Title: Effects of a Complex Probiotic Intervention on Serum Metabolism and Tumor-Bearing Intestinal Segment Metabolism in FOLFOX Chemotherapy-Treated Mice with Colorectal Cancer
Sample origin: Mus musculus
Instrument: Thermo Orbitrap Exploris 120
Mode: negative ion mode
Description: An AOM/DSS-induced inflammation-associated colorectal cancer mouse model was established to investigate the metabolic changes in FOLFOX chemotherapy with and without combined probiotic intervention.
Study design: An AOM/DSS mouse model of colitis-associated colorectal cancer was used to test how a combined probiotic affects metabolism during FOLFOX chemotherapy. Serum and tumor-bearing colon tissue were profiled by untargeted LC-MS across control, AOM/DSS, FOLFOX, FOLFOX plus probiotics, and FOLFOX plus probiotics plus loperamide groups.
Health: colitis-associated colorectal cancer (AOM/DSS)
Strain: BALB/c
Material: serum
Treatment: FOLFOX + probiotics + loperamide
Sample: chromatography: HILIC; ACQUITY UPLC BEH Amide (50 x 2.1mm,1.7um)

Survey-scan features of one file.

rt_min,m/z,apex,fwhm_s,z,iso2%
0.21,489.277,3.5e6,2,-,-
0.21,319.046,2.8e6,2,-,-
0.21,875.582,2.2e6,2,-,-
0.22,117.020,3.8e7,2,1,3
0.22,493.333,2.1e7,3,1,-
0.22,349.001,1.2e7,2,1,-
0.22,188.985,2.5e6,5,-,-
0.23,465.303,2.4e9,3,1,3
0.23,187.006,1.4e8,3,1,4
0.23,931.611,6.3e7,2,1,27
0.23,479.318,4.0e7,3,1,3
0.23,172.991,2.8e7,3,-,-
0.23,477.302,2.3e7,3,1,-
0.23,333.006,1.4e7,3,-,-
0.23,463.287,1.1e7,3,1,-
0.23,265.147,8.5e6,3,-,-
0.23,547.305,8.0e6,3,1,-
0.23,186.045,6.6e6,3,-,-
0.23,505.333,6.1e6,3,1,-
0.23,491.318,6.1e6,3,1,-
0.23,953.593,5.6e6,3,1,-
0.23,245.048,4.2e6,3,-,-
0.23,321.042,3.4e6,2,-,-
0.23,363.017,3.4e6,3,-,-
0.23,563.279,2.8e6,4,1,-
0.23,969.567,2.3e6,3,-,-
0.23,507.349,2.2e6,3,-,-
0.23,309.173,2.2e6,3,-,-
0.24,311.167,7.3e7,3,1,4
0.24,325.183,5.6e7,3,1,4
0.24,339.198,4.2e7,3,1,-
0.24,297.152,2.7e7,3,1,-
0.24,187.041,2.3e7,3,-,-
0.24,481.297,5.6e6,4,1,-
0.25,212.001,2.7e8,3,1,5
0.25,223.027,1.7e7,5,-,-
0.25,239.059,1.4e7,3,-,-
0.25,303.051,1.1e7,2,-,-
0.25,165.040,9.8e6,2,-,-
0.25,313.077,9.1e6,3,1,-
0.25,126.904,5.4e6,3,-,-
0.25,297.046,3.6e6,3,-,-
0.25,224.026,2.5e6,3,-,-
0.25,302.055,2.4e6,2,-,-
0.25,203.001,2.4e6,5,-,-
0.26,574.449,2.4e7,3,-,-
0.26,699.517,1.8e7,3,1,-
0.26,205.159,1.7e7,2,-,-
0.26,425.162,1.6e7,2,-,-
0.26,677.533,1.6e7,3,1,-
0.26,588.464,1.3e7,3,-,-
0.26,701.532,1.2e7,3,1,-
0.26,986.752,1.2e7,2,1,-
0.26,146.965,1.2e7,2,-,-
0.26,627.517,1.2e7,3,-,-
0.26,675.517,1.1e7,3,-,-
0.26,984.738,1.1e7,2,-,-
0.26,1010.753,1.1e7,3,-,-
0.26,1012.767,1.0e7,2,1,-
0.26,602.446,1.0e7,2,-,-
0.26,616.460,9.5e6,3,1,-
0.26,679.548,9.5e6,3,-,-
0.26,263.055,9.3e6,2,-,-
0.26,723.517,9.1e6,3,1,-
0.26,141.016,9.0e6,3,-,-
0.26,112.985,8.4e6,3,-,-
0.26,725.532,7.4e6,3,-,-
0.26,703.549,6.9e6,3,-,-
0.26,655.549,6.4e6,3,-,-
0.26,665.569,5.5e6,2,-,-
0.26,960.738,5.1e6,3,-,-
0.26,217.017,4.8e6,2,-,-
0.26,119.976,4.3e6,2,-,-
0.26,1008.738,3.3e6,3,-,-
0.26,1036.768,3.0e6,3,1,-
0.26,116.928,2.1e6,6,-,-
0.28,417.321,7.7e7,2,-,-
0.28,653.299,5.8e7,2,1,8
0.28,157.123,3.3e6,4,-,-
0.28,257.138,2.9e6,3,-,-
0.28,72.589,2.4e6,2,-,-
0.29,473.216,2.1e8,3,-,-
0.29,239.128,5.5e7,2,1,-
0.29,181.991,4.7e7,3,-,-
0.29,413.196,1.7e7,2,-,-
0.30,195.138,5.4e7,2,-,-
0.30,331.263,3.3e7,3,-,-
0.30,311.294,1.3e7,2,1,-
0.30,772.520,4.9e6,3,-,-
0.30,325.309,3.1e6,3,-,-
0.30,213.185,2.5e6,2,-,-
0.31,279.232,1.5e9,3,1,1
0.31,281.247,1.4e9,3,1,2
0.31,327.232,6.7e8,3,1,2
0.31,283.263,4.9e8,3,1,2
0.31,303.232,3.5e8,3,1,2
0.31,561.487,6.0e7,3,1,-
0.31,563.502,5.0e7,3,1,-
0.31,309.279,4.1e7,3,-,-
0.31,329.247,3.7e7,3,-,-
0.31,305.247,3.5e7,3,1,-
0.31,537.487,3.5e7,3,1,-
0.31,535.471,3.4e7,3,1,-
0.31,293.175,3.3e7,3,-,-
0.31,559.471,2.9e7,3,1,-
0.31,301.216,2.4e7,4,1,-
0.31,565.518,2.2e7,2,1,-
0.31,227.201,2.2e7,3,1,-
0.31,307.263,1.8e7,3,-,-
0.31,511.471,1.8e7,2,-,-
0.31,774.539,1.5e7,2,1,-
0.31,746.509,1.3e7,3,1,-
0.31,278.220,1.3e7,2,-,-
0.31,750.540,1.2e7,2,-,-
0.31,295.226,1.2e7,3,-,-
0.31,607.470,9.4e6,3,-,-
0.31,297.243,8.8e6,3,-,-
0.31,631.471,8.7e6,3,-,-
0.31,297.279,8.4e6,3,-,-
0.31,776.556,8.0e6,2,1,-
0.31,585.486,7.4e6,3,1,-
0.31,583.471,6.6e6,3,-,-
0.31,251.201,6.4e6,2,-,-
0.31,270.251,6.4e6,2,-,-
0.31,748.523,6.4e6,3,-,-
0.31,656.474,5.3e6,3,-,-
0.31,221.154,4.2e6,2,-,-
0.31,237.148,4.1e6,3,-,-
0.31,509.455,3.8e6,3,-,-
0.31,802.573,3.1e6,2,1,-
0.31,223.133,3.1e6,3,-,-
0.31,405.226,3.0e6,3,-,-
0.31,587.502,2.8e6,2,-,-
0.31,779.576,2.5e6,4,1,-
0.31,199.169,2.4e6,3,-,-
0.31,627.459,2.3e6,3,-,-
0.31,197.154,2.2e6,2,-,-
0.32,816.572,4.4e7,3,1,-
0.32,844.603,2.8e7,3,1,28
0.32,864.572,2.2e7,3,1,20
0.32,818.588,2.1e7,3,1,12
0.32,868.604,1.1e7,3,1,-
0.32,840.572,9.6e6,3,1,-
0.32,892.603,9.6e6,3,1,-
0.32,842.586,6.6e6,3,-,-
0.33,847.577,2.3e7,3,1,29
0.33,819.547,2.1e7,3,1,-
0.33,821.561,1.5e7,3,1,-
0.33,867.545,7.9e6,3,1,-
0.33,871.577,6.0e6,3,1,-
0.33,843.546,5.5e6,2,1,-
0.33,895.577,4.8e6,2,-,-
0.34,249.006,7.2e6,3,-,-
0.34,761.578,3.1e6,3,1,-
0.35,1038.804,5.2e6,5,1,-
0.35,1040.820,5.0e6,5,1,-
0.35,1064.820,3.5e6,5,-,-
0.35,1088.818,2.9e6,5,-,-
0.35,1066.836,2.8e6,5,1,-
0.36,254.980,4.1e7,3,-,-
0.36,429.194,9.4e6,4,-,-
0.36,377.235,8.3e6,5,-,-
0.36,379.251,3.8e6,4,-,-
0.36,335.078,3.1e6,4,-,-
0.36,1084.790,2.9e6,4,1,-
0.36,283.279,2.1e6,5,-,-
0.36,1086.804,2.1e6,5,1,-
0.38,561.487,4.0e7,3,1,-
0.38,563.502,3.3e7,3,1,-
0.38,565.518,1.6e7,3,1,-
0.38,583.470,7.3e6,3,1,-
0.38,375.219,5.3e6,5,1,-
0.38,585.485,4.7e6,3,-,-
0.38,567.533,3.5e6,3,1,-
0.38,677.451,3.5e6,3,-,-
0.38,589.517,3.2e6,3,-,-
0.38,586.488,3.2e6,2,-,-
0.38,587.501,2.9e6,3,1,-
0.38,611.501,2.1e6,3,-,-
0.39,255.232,1.3e9,3,1,1
0.39,327.232,5.7e8,3,1,2
0.39,253.216,1.1e8,3,1,9
0.39,277.216,5.0e7,3,1,16
0.39,535.471,3.8e7,3,1,-
0.39,427.178,3.5e7,3,1,-
0.39,559.471,3.1e7,3,1,-
0.39,537.487,2.8e7,3,1,-
0.39,511.471,2.6e7,3,1,-
0.39,655.470,2.6e7,2,1,-
0.39,269.247,2.4e7,4,-,-
0.39,344.152,1.9e7,3,-,-
0.39,539.502,1.8e7,3,1,-
0.39,263.022,1.4e7,3,1,-
0.39,607.471,1.0e7,2,1,-
0.39,631.469,9.0e6,3,1,-
0.39,283.242,7.7e6,3,1,-
0.39,609.486,6.9e6,3,-,-
0.39,399.183,6.7e6,3,1,-
0.39,267.231,6.5e6,5,-,-
0.39,533.455,5.8e6,3,1,-
0.39,279.258,3.6e6,3,-,-
0.39,557.454,3.5e6,3,1,-
0.39,182.045,2.9e6,3,-,-
0.39,629.451,2.7e6,3,1,-
0.39,625.372,2.4e6,3,-,-
0.39,116.928,2.2e6,11,-,-
0.39,605.453,2.1e6,3,-,-
0.40,227.201,7.6e7,3,1,-
0.40,225.185,1.9e7,3,-,-
0.40,241.216,1.6e7,3,1,-
0.40,341.211,1.1e7,2,-,-
0.40,249.185,1.0e7,3,-,-
0.40,251.201,9.0e6,3,-,-
0.40,351.219,8.3e6,5,1,-
0.40,171.056,6.7e6,3,-,-
0.40,188.019,4.5e6,3,-,-
0.40,509.455,4.3e6,2,-,-
0.40,403.268,3.2e6,3,-,-
0.40,119.975,2.9e6,7,-,-
0.40,213.185,2.1e6,3,-,-
0.40,215.001,2.1e6,5,-,-
0.41,736.516,2.2e8,2,1,-
0.41,343.226,1.9e8,2,1,-
0.41,317.211,5.9e7,3,1,-
0.41,508.253,3.9e7,2,-,-
0.41,345.242,3.2e7,3,-,-
0.41,237.148,3.2e7,2,-,-
0.41,223.169,1.0e7,3,-,-
0.41,197.154,8.8e6,3,-,-
0.41,762.502,8.4e6,3,-,-
0.41,325.216,3.4e6,4,-,-
0.42,319.227,1.1e9,2,1,-
0.42,883.530,3.7e7,2,1,18
0.42,295.226,3.0e7,2,1,-
0.42,321.242,1.8e7,2,-,-
0.42,297.242,1.7e7,3,1,-
0.42,301.216,1.6e7,5,1,-
0.42,309.169,1.0e7,2,-,-
0.42,747.514,9.0e6,3,1,-
0.42,299.258,8.1e6,3,-,-
0.42,171.138,7.6e6,3,-,-
0.42,773.530,7.4e6,3,-,-
0.42,195.138,4.5e6,3,-,-
0.42,359.221,4.4e6,3,-,-
0.42,183.138,4.3e6,3,-,-
0.42,775.543,3.9e6,3,-,-
0.42,401.229,3.3e6,2,-,-
0.42,855.498,3.2e6,3,1,-
0.42,163.039,2.9e6,2,-,-
0.42,746.504,2.4e6,3,-,-
0.42,222.991,2.1e6,3,-,-
0.43,293.174,7.8e7,3,-,-
0.43,157.123,6.9e7,3,-,-
0.43,335.221,2.3e7,3,1,-
0.43,209.117,1.3e7,3,-,-
0.43,221.154,1.2e7,3,-,-
0.43,267.195,7.3e6,2,-,-
0.43,269.211,6.3e6,3,1,-
0.43,169.123,4.8e6,3,-,-
0.43,279.195,4.0e6,3,-,-
0.44,129.055,3.3e8,3,1,1
0.44,239.164,3.2e7,2,1,-
0.44,241.180,3.2e7,3,1,-
0.44,431.209,3.0e7,3,1,-
0.44,158.201,9.5e6,2,-,-
0.44,143.107,7.5e6,3,-,-
0.44,815.528,6.3e6,3,-,-
0.44,839.528,4.7e6,2,-,-
0.44,185.117,3.8e6,2,-,-
0.44,449.149,3.2e6,5,-,-
0.44,187.133,3.2e6,2,-,-
0.44,842.546,2.2e6,2,1,-
0.45,80.916,2.9e7,3,-,-
0.45,447.133,1.5e7,3,-,-
0.45,761.578,5.8e6,8,1,22
0.45,94.980,3.0e6,5,-,-
0.45,793.541,2.8e6,3,1,-
0.45,188.951,2.6e6,3,-,-
0.45,196.028,2.4e6,3,-,-
0.45,791.533,2.4e6,6,1,-
0.45,243.195,2.3e6,3,-,-
0.46,297.133,5.0e7,3,1,2
0.46,767.529,2.5e6,3,1,-
0.47,78.919,9.6e7,3,-,-
0.47,202.050,2.3e7,3,1,-
0.47,357.154,1.4e7,3,1,-
0.47,377.059,8.8e6,3,1,101
0.47,213.149,5.4e6,3,1,-
0.47,313.237,3.7e6,3,1,-
0.47,215.164,2.7e6,4,1,-
0.47,864.509,2.1e6,4,1,104
0.49,78.919,8.8e7,5,-,-
0.49,115.040,7.0e7,5,1,1
0.49,129.092,2.1e6,3,-,-
0.50,207.102,3.1e6,3,1,-
0.51,359.185,7.1e6,3,1,-
0.51,423.237,4.1e6,3,1,-
0.52,141.016,3.2e6,9,-,-
0.52,189.003,2.1e6,3,-,-
0.53,904.641,3.4e6,3,-,-
0.54,876.608,5.8e6,3,1,-
0.54,906.660,4.7e6,3,-,-
0.54,151.051,3.0e6,2,-,-
0.54,878.627,2.5e6,3,-,-
0.55,892.603,1.4e8,3,1,19
0.55,890.587,1.6e7,3,1,-
0.55,149.060,6.6e6,3,1,-
0.55,895.579,4.6e6,3,1,23
0.55,187.133,4.2e6,4,1,-
0.55,115.076,4.0e6,3,-,-
0.55,824.576,3.2e6,3,1,-
0.55,852.608,3.1e6,3,1,-
0.55,183.065,3.0e6,7,-,-
0.55,99.290,2.9e6,3,-,-
0.55,848.578,2.9e6,3,1,-
0.55,122.975,2.6e6,14,-,-
0.55,850.593,2.2e6,4,1,-
0.56,868.603,9.6e7,3,1,18
0.56,802.572,3.2e7,3,1,-
0.56,111.019,2.6e7,3,1,17
0.56,828.588,5.2e6,4,1,-
0.56,800.555,4.0e6,3,1,-
0.56,96.512,3.9e6,3,-,-
0.56,878.584,3.8e6,3,1,20
0.56,871.577,3.0e6,3,1,20
0.56,248.079,2.5e6,7,2,-
0.57,864.572,1.6e8,3,1,20
0.57,774.541,1.2e8,3,1,-
0.57,778.571,3.4e7,4,1,-
0.57,804.586,2.2e7,4,1,-
0.57,772.525,1.5e7,3,1,-
0.57,96.064,6.7e6,3,-,-
0.57,867.547,4.9e6,3,1,30
0.57,353.232,3.9e6,3,1,-
0.57,96.175,3.4e6,3,-,-
0.57,854.583,3.1e6,3,1,-
0.57,86.172,2.4e6,3,-,-
0.58,746.510,1.1e8,3,1,-
0.58,750.541,9.0e7,4,1,28
0.58,840.572,7.2e7,3,1,-
0.58,776.555,6.7e7,4,1,-
0.58,780.587,1.9e7,6,1,-
0.58,82.946,4.7e6,3,-,-
0.58,760.525,3.9e6,3,1,-
0.58,83.394,3.7e6,4,-,-
0.58,858.618,3.0e6,3,1,-
0.58,93.397,2.9e6,3,-,-
0.58,843.547,2.6e6,3,-,-
0.58,86.284,2.3e6,3,-,-
0.58,736.525,2.2e6,3,1,-
0.58,770.509,2.2e6,3,1,-
0.58,83.057,2.2e6,3,-,-
0.60,844.603,1.4e8,4,1,22
0.60,722.510,4.5e7,4,1,25
0.60,842.586,3.1e7,3,1,-
0.60,790.535,2.7e7,5,1,17
0.60,788.519,6.7e6,5,1,-
0.60,93.845,5.8e6,4,-,-
0.60,90.730,5.2e6,3,-,-
0.60,847.579,3.3e6,6,-,-
0.60,93.957,2.7e6,3,-,-
0.60,241.082,2.3e6,4,1,-
0.61,830.588,6.7e6,5,1,-
0.61,101.024,4.2e6,3,-,-
0.62,816.573,2.6e8,5,1,-
0.62,818.587,1.1e8,5,1,11
0.62,819.549,7.9e6,5,1,-
0.62,90.842,5.6e6,3,-,-
0.62,821.560,3.6e6,6,1,22
0.62,90.955,3.4e6,5,-,-
0.64,762.504,7.4e7,5,1,21
0.64,766.536,3.9e7,5,1,19
0.64,728.556,3.4e7,3,1,26
0.64,738.504,3.2e7,4,1,-
0.64,726.541,2.4e7,5,1,-
0.64,698.510,1.4e7,4,1,-
0.64,754.570,7.9e6,6,1,-
0.64,725.528,4.9e6,5,-,-
0.64,782.598,3.6e6,6,1,-
0.64,84.723,3.1e6,5,-,-
0.64,501.298,3.0e6,4,1,-
0.65,742.536,5.2e7,3,1,18
0.65,714.505,4.4e7,3,1,-
0.65,700.525,1.8e7,3,1,-
0.65,740.519,1.7e7,3,1,-
0.65,255.232,1.7e7,5,1,2
0.65,716.519,1.5e7,3,1,-
0.65,792.575,1.5e7,5,1,15
0.65,171.102,1.2e7,3,1,-
0.65,329.174,1.1e7,3,1,-
0.65,281.247,1.1e7,4,1,-
0.65,756.588,1.1e7,3,1,22
0.65,283.263,9.0e6,5,1,-
0.65,279.232,9.0e6,4,1,-
0.65,702.540,6.5e6,3,1,-
0.65,331.190,6.2e6,3,1,-
0.65,883.530,5.0e6,7,1,20
0.65,165.055,3.5e6,5,1,-
0.65,899.564,3.0e6,5,1,-
0.65,507.222,2.5e6,5,1,-
